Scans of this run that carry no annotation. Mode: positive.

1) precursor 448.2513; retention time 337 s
Mass	Relative intensity
79.052	0.075
105.067	0.124
123.052	0.075
129.018	0.114
132.010	0.091
197.128	0.119
203.185	0.093
258.998	0.101
267.195	0.073
284.118	0.086
359.220	0.088
361.008	0.106
365.095	0.078
383.113	0.098
383.155	0.163
385.151	0.073
388.233	0.101
401.157	0.122
402.239	0.109
403.195	0.083
414.168	0.111
419.180	0.458
420.163	0.083
431.690	0.083
437.184	0.088
442.190	0.119
444.149	0.091
448.248	1.000

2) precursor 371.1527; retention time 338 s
Mass	Relative intensity
79.053	0.381
89.060	0.548
98.982	0.500
107.049	0.643
136.121	0.500
177.170	0.881
185.132	0.381
193.129	0.714
229.918	0.405
238.975	0.548
239.167	0.500
251.175	0.786
268.260	0.500
278.209	0.548
318.292	0.381
330.102	0.786
338.997	0.667
346.214	1.000
355.266	0.381

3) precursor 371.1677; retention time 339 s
Mass	Relative intensity
77.003	1.000
85.028	0.527
85.061	0.545
91.053	0.345
123.035	0.309
132.106	0.727
135.120	0.473
165.037	0.473
183.072	0.782
185.028	0.600
197.153	0.436
229.913	0.400
283.794	0.527
289.144	0.291
299.142	0.291
341.157	0.491
346.210	0.455
355.260	0.382
357.998	0.455
369.130	0.455
369.173	0.618
369.260	0.527

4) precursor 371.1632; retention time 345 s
Mass	Relative intensity
109.099	0.067
111.117	0.100
120.077	0.064
123.119	0.067
157.100	0.070
176.192	0.064
185.140	0.097
197.152	0.058
198.101	0.058
206.936	0.082
221.939	0.064
247.076	0.058
257.141	0.073
328.199	0.061
336.273	0.061
346.211	0.058
347.188	0.064
354.209	0.085
358.839	0.052
361.122	0.103
369.332	0.076
371.161	1.000

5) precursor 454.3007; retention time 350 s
Mass	Relative intensity
83.086	0.085
222.058	0.047
242.774	0.090
313.084	0.057
313.229	0.063
313.275	1.000
314.274	0.238
371.273	0.041
391.779	0.049
402.760	0.047
418.290	0.044
442.187	0.050
451.226	0.050
452.228	0.119
454.297	0.079

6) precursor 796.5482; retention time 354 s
Mass	Relative intensity
87.043	0.051
131.032	0.047
133.084	0.057
181.121	0.047
199.123	0.065
232.986	0.051
237.148	0.051
274.166	0.063
286.133	0.061
312.174	0.055
313.250	0.063
385.188	0.047
387.194	0.088
435.215	0.055
447.227	0.059
447.386	0.134
456.183	0.053
476.242	0.057
656.328	0.055
675.471	0.049
736.053	0.053
743.337	0.049
761.405	0.061
785.506	0.063
788.937	0.055
794.000	0.081
794.988	0.059
796.552	1.000

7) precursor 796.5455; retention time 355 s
Mass	Relative intensity
86.095	0.033
89.060	0.031
96.966	0.030
117.091	0.036
155.110	0.034
156.954	0.033
166.094	0.037
188.100	0.031
313.271	0.069
369.052	0.030
371.176	0.049
455.289	0.030
513.107	0.032
533.858	0.055
604.799	0.050
621.945	0.044
630.347	0.036
658.372	0.032
683.447	0.036
702.409	0.069
713.310	0.038
734.823	0.030
736.374	0.030
790.613	0.043
791.733	0.032
792.621	0.039
793.979	0.032
796.546	1.000

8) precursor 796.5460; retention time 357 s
Mass	Relative intensity
123.082	0.048
177.112	0.106
189.051	0.060
263.150	0.042
293.255	0.034
306.278	0.040
311.689	0.041
371.154	0.050
372.156	0.034
406.318	0.034
436.273	0.036
440.173	0.040
454.291	0.115
466.182	0.036
501.330	0.034
527.090	0.041
533.702	0.034
536.302	0.038
559.407	0.036
569.314	0.046
575.151	0.046
595.252	0.040
792.564	0.110
793.398	0.044
793.460	0.099
793.575	0.041
793.968	0.041
796.551	1.000

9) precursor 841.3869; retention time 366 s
Mass	Relative intensity
85.068	0.040
120.964	0.038
121.106	0.040
133.085	0.049
199.124	0.043
223.156	0.037
243.159	0.038
256.178	0.061
279.206	0.058
339.232	0.083
437.190	0.038
465.263	0.058
502.290	0.139
504.344	0.038
543.343	0.038
661.341	0.073
721.033	0.040
721.340	0.127
723.332	0.054
730.283	0.046
779.384	0.053
781.359	0.196
837.478	0.049
837.988	0.073
838.398	0.060
839.047	0.048
839.425	0.138
841.384	1.000

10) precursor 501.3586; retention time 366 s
Mass	Relative intensity
87.041	0.052
88.041	0.076
137.096	0.100
140.069	0.052
151.981	0.055
240.985	0.052
258.991	0.063
284.174	0.052
296.012	0.052
321.242	0.073
327.295	0.068
331.323	0.121
332.704	0.058
337.204	0.079
357.685	0.073
380.297	0.079
385.177	0.094
409.291	0.110
433.196	0.412
443.670	0.063
451.214	0.241
452.171	0.063
456.205	0.126
459.247	0.142
473.090	0.063
498.285	0.092
499.348	0.071
501.355	1.000

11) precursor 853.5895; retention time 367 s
Mass	Relative intensity
86.095	0.052
95.049	0.067
117.092	0.069
133.086	0.114
158.892	0.056
159.006	0.056
183.090	0.067
183.121	0.058
235.156	0.067
263.152	0.060
309.184	0.067
374.774	0.054
385.175	0.075
411.246	0.062
436.292	0.052
472.793	0.054
493.256	0.067
554.286	0.064
557.812	0.060
590.007	0.052
648.380	0.071
659.074	0.060
734.339	0.062
776.336	0.073
793.355	0.114
849.623	0.075
851.443	0.087
853.587	1.000

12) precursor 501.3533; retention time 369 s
Mass	Relative intensity
95.087	0.031
107.082	0.027
119.085	0.041
121.059	0.046
131.068	0.046
133.082	0.029
147.121	0.038
166.088	0.059
203.178	0.092
204.180	0.066
205.167	0.040
208.062	0.034
233.191	0.034
237.071	0.042
309.197	0.038
339.285	0.029
358.769	0.031
380.161	0.031
420.231	0.044
425.305	0.029
433.194	0.150
434.194	0.036
437.189	0.033
451.206	0.033
457.215	0.063
498.285	0.045
499.317	0.029
501.354	1.000

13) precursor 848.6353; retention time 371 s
Mass	Relative intensity
117.090	0.191
118.094	0.159
132.083	0.114
169.101	0.127
183.124	0.118
264.188	0.114
289.204	0.127
291.195	0.114
293.207	0.136
333.686	0.141
335.149	0.114
345.127	0.105
408.302	0.109
431.374	0.118
556.300	0.114
565.542	0.146
567.775	0.109
652.837	0.105
727.389	0.182
727.746	0.136
733.615	0.127
748.219	0.109
765.498	0.109
773.379	0.109
802.115	0.127
838.487	0.118
845.493	0.323
848.637	1.000

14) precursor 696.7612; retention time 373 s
Mass	Relative intensity
87.041	0.180
89.060	0.776
90.064	0.184
124.081	0.232
133.088	0.324
147.119	0.232
166.087	0.232
177.106	0.340
188.106	0.220
199.096	0.192
199.145	0.188
221.146	0.192
222.138	0.204
232.131	0.220
247.203	0.252
315.229	0.180
451.228	0.316
517.280	0.344
523.273	0.188
577.291	0.344
635.344	0.384
637.324	1.000
638.329	0.408
689.428	0.188
694.087	0.220
694.776	0.584
695.107	0.496
696.767	0.772

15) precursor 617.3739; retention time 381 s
Mass	Relative intensity
89.060	0.217
133.085	0.251
177.113	0.117
199.127	0.088
227.925	0.081
245.936	0.133
269.939	0.090
274.933	0.090
287.947	0.085
288.933	0.102
289.943	0.112
290.928	0.091
291.233	0.091
311.948	0.106
331.954	0.142
351.959	0.081
393.973	0.173
413.980	0.116
455.990	0.106
475.991	0.172
477.989	0.123
540.004	0.188
558.015	0.128
606.381	0.096
606.883	0.115
614.894	0.325
615.396	0.290
617.372	1.000

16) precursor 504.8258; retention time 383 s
Mass	Relative intensity
80.053	0.196
85.101	0.739
89.058	0.891
102.067	0.217
121.063	0.444
127.147	0.295
133.084	0.590
147.081	0.280
177.113	1.000
188.105	0.618
209.118	0.307
221.136	0.838
232.137	0.217
247.202	0.189
265.167	0.217
291.225	0.186
311.204	0.363
430.769	0.289
433.248	0.556
433.744	0.317
444.239	0.189
451.235	0.270
463.250	0.186
493.835	0.438
494.341	0.183
496.313	0.783
496.819	0.289
504.827	0.689

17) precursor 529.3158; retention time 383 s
Mass	Relative intensity
85.100	0.032
89.058	0.087
127.151	0.045
133.084	0.191
149.130	0.026
165.090	0.057
166.088	0.077
177.110	0.063
203.098	0.026
211.111	0.029
221.142	0.050
225.130	0.026
227.204	0.032
232.133	0.038
251.078	0.043
254.150	0.036
291.227	0.027
333.220	0.046
455.258	0.074
455.756	0.042
518.324	0.097
518.829	0.079
519.328	0.033
523.275	0.042
526.296	0.055
526.840	0.101
527.340	0.136
529.318	1.000

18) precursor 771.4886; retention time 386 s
Mass	Relative intensity
144.076	0.012
169.091	0.010
184.071	0.115
247.157	0.009
247.204	0.009
279.162	0.011
287.164	0.011
291.229	0.010
292.237	0.009
331.261	0.009
343.314	0.009
347.169	0.012
363.165	0.010
399.127	0.009
474.278	0.017
523.265	0.011
551.295	0.015
653.416	0.010
685.380	0.036
685.408	0.027
686.383	0.014
713.377	0.014
729.410	0.012
767.532	0.045
768.537	0.036
768.597	0.009
769.473	0.018
771.487	1.000

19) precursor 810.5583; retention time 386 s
Mass	Relative intensity
89.058	0.128
133.085	0.212
144.074	0.044
145.099	0.048
149.096	0.049
177.107	0.048
184.074	0.076
184.107	0.045
190.024	0.044
201.062	0.045
219.117	0.047
221.141	0.068
247.205	0.214
271.152	0.050
291.232	0.082
511.305	0.049
569.361	0.042
740.507	0.044
752.399	0.089
769.564	0.044
793.537	0.085
807.329	0.048
807.446	0.153
807.504	0.055
807.548	0.051
808.402	0.043
808.471	0.116
810.557	1.000

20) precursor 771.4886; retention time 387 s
Mass	Relative intensity
133.086	0.013
151.064	0.006
156.075	0.010
166.091	0.007
184.074	0.078
185.077	0.014
261.222	0.007
271.150	0.008
283.191	0.007
292.232	0.006
322.187	0.006
421.296	0.008
427.257	0.006
462.757	0.006
565.867	0.006
595.386	0.007
656.171	0.008
683.430	0.008
685.379	0.016
695.723	0.006
750.512	0.006
767.397	0.007
767.532	0.058
767.985	0.009
768.533	0.053
769.409	0.008
769.486	0.013
771.487	1.000

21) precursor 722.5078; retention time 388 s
Mass	Relative intensity
89.060	0.121
122.832	0.044
133.084	0.111
177.111	0.056
184.076	0.058
193.121	0.037
209.119	0.043
247.208	0.077
273.226	0.043
291.230	0.121
292.230	0.048
344.268	0.037
425.267	0.047
485.281	0.054
545.329	0.046
605.348	0.046
606.341	0.040
641.351	0.072
643.365	0.044
663.361	0.044
665.347	0.091
666.350	0.040
705.487	0.085
706.493	0.040
719.394	0.085
719.442	0.072
720.432	0.046
722.506	1.000

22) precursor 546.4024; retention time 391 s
Mass	Relative intensity
81.068	0.085
89.062	0.275
90.063	0.077
103.041	0.088
121.063	0.125
125.090	0.101
133.089	0.168
165.090	0.200
166.086	0.085
177.113	0.104
188.105	0.235
219.982	0.077
221.148	0.085
247.207	0.080
254.147	0.112
263.149	0.080
291.234	0.221
335.260	0.117
351.245	0.083
403.243	0.139
411.280	0.099
417.217	0.109
444.301	0.080
471.288	0.211
529.370	0.859
530.380	0.163
543.838	0.149
546.394	1.000

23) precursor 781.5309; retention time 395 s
Mass	Relative intensity
89.061	0.009
90.064	0.010
169.200	0.006
184.076	0.028
212.124	0.007
275.050	0.005
335.155	0.006
346.321	0.006
359.275	0.007
459.300	0.005
482.148	0.005
539.260	0.006
582.794	0.007
591.054	0.005
721.383	0.011
723.353	0.006
760.548	0.009
761.562	0.008
775.479	0.007
777.577	0.043
778.532	0.008
778.584	0.028
779.419	0.007
779.606	0.014
781.528	1.000

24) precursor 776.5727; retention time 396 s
Mass	Relative intensity
83.069	0.023
85.100	0.038
87.042	0.041
89.059	0.331
95.089	0.028
117.093	0.023
133.087	0.171
135.104	0.027
169.190	0.035
177.111	0.110
184.073	0.406
221.143	0.047
257.252	0.027
353.213	0.051
363.124	0.038
419.705	0.031
475.299	0.028
521.334	0.029
598.462	0.026
645.724	0.024
672.339	0.024
759.549	0.147
760.579	0.027
772.432	0.035
773.451	0.047
773.647	0.080
774.444	0.026
776.571	1.000

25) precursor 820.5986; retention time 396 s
Mass	Relative intensity
87.046	0.109
89.059	0.268
103.043	0.075
131.074	0.050
133.086	0.352
145.102	0.049
147.121	0.049
157.100	0.055
169.193	0.065
177.112	0.114
184.074	0.137
244.974	0.050
458.305	0.050
463.280	0.064
583.321	0.050
584.332	0.050
643.351	0.090
644.347	0.075
691.420	0.079
703.368	0.097
758.466	0.052
763.373	0.124
764.420	0.095
770.940	0.052
792.120	0.055
804.581	0.055
817.487	0.064
820.602	1.000

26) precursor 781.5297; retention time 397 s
Mass	Relative intensity
111.115	0.006
126.052	0.006
133.085	0.014
177.113	0.011
184.074	0.020
199.130	0.008
227.067	0.006
299.074	0.010
339.292	0.007
397.241	0.010
447.264	0.007
457.271	0.007
527.495	0.009
559.684	0.008
565.543	0.007
588.515	0.006
598.197	0.007
713.439	0.006
721.386	0.007
760.544	0.013
777.580	0.044
777.932	0.012
778.452	0.008
778.533	0.008
778.587	0.027
779.452	0.008
779.576	0.011
781.530	1.000

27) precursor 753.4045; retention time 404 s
Mass	Relative intensity
162.135	0.043
184.073	0.129
216.185	0.055
220.141	0.041
268.129	0.047
321.239	0.087
334.219	0.043
401.907	0.049
453.295	0.078
529.092	0.044
545.861	0.049
570.975	0.046
573.332	0.146
578.515	0.054
631.381	0.057
633.006	0.052
633.359	0.112
634.368	0.044
655.857	0.051
693.382	0.142
694.382	0.086
749.428	0.070
749.789	0.077
750.422	0.057
750.521	0.051
751.422	0.178
751.516	0.435
753.406	1.000

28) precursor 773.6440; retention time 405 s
Mass	Relative intensity
89.061	0.059
125.002	0.087
128.064	0.055
145.085	0.048
179.139	0.043
184.072	1.000
221.140	0.041
228.995	0.041
357.119	0.040
511.481	0.044
713.390	0.041
732.178	0.046
732.629	0.041
746.455	0.043
752.548	0.050
773.655	0.313

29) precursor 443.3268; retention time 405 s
Mass	Relative intensity
114.137	0.800
124.038	0.914
127.148	0.886
128.110	1.000
161.035	0.657
163.145	0.771
230.127	0.629
307.298	0.600
349.291	0.514
354.299	0.714
363.190	0.629
370.241	0.857
385.402	0.886
397.867	0.600
425.261	0.914
441.300	0.514
441.416	0.600

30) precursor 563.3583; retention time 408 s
Mass	Relative intensity
89.061	0.093
116.008	0.050
133.084	0.079
135.088	0.045
140.154	0.046
164.100	0.058
201.073	0.050
235.128	0.046
244.896	0.060
277.124	0.073
301.730	0.060
311.702	0.056
323.736	0.050
345.239	0.064
373.211	0.053
409.353	0.056
420.253	0.083
452.808	0.046
461.260	0.107
464.307	0.046
552.377	0.079
552.434	0.050
552.866	0.073
553.877	0.046
560.889	0.061
561.370	0.221
561.434	0.055
563.358	1.000

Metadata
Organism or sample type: Homo sapiens
MS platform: maXis impact HD
Method: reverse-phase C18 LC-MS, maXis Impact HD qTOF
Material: stool (fecal swab)
Extract: 90% ethanol-water
Data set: American Gut Phase 1 - Metabolomics
Keywords: human, stool, fecal, metabolome
Repository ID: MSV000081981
